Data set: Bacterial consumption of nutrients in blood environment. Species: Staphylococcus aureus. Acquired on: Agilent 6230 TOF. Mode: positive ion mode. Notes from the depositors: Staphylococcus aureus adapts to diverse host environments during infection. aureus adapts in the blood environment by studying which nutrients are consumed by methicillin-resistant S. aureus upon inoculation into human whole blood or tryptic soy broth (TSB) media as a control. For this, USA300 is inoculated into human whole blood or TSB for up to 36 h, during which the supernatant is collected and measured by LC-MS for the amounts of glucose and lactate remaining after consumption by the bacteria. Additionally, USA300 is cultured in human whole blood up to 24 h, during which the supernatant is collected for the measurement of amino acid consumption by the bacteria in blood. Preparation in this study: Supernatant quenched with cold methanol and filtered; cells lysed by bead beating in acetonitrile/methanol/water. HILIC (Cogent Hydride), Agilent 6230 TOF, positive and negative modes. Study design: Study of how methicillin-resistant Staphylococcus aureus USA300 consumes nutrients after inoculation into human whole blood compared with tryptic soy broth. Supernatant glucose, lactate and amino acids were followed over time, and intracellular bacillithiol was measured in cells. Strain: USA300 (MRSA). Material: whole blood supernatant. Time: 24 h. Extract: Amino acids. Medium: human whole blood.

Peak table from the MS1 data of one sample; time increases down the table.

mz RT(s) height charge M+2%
84.996 809 9.4e3 - -
297.148 809 7.5e3 - -
425.294 809 7.3e3 - -
142.086 809 6.3e3 - -
242.236 810 1.7e4 - -
257.237 810 6.4e3 - -
323.287 810 6.3e3 - -
216.075 811 7.6e3 - -
329.289 811 7.4e3 - -
381.223 811 7.1e3 - -
413.229 811 7.1e3 - -
336.323 811 6.9e3 - -
287.093 812 1.1e4 - -
451.305 812 9.2e3 - -
279.132 813 9.9e3 - -
153.074 814 7.7e3 - -
194.161 816 1.9e4 - -
270.110 816 1.2e4 - -
238.112 816 1.0e4 - -
230.175 816 6.9e3 - -
429.268 817 7.0e3 - -
336.302 817 6.6e3 - -
251.237 817 6.3e3 - -
228.098 818 1.8e4 - -
158.968 818 7.8e3 - -
273.083 818 7.6e3 - -
315.030 818 6.8e3 - -
271.107 819 1.6e4 - -
381.217 819 7.2e3 - -
285.278 820 9.5e3 - -
265.180 820 9.2e3 - -
233.084 821 1.1e4 - -
238.116 821 9.0e3 - -
188.060 821 7.2e3 - -
311.154 822 1.7e4 - -
335.300 822 1.2e4 - -
196.094 823 1.4e4 - -
279.136 823 1.2e4 - -
285.099 823 1.1e4 - -
280.189 823 9.1e3 - -
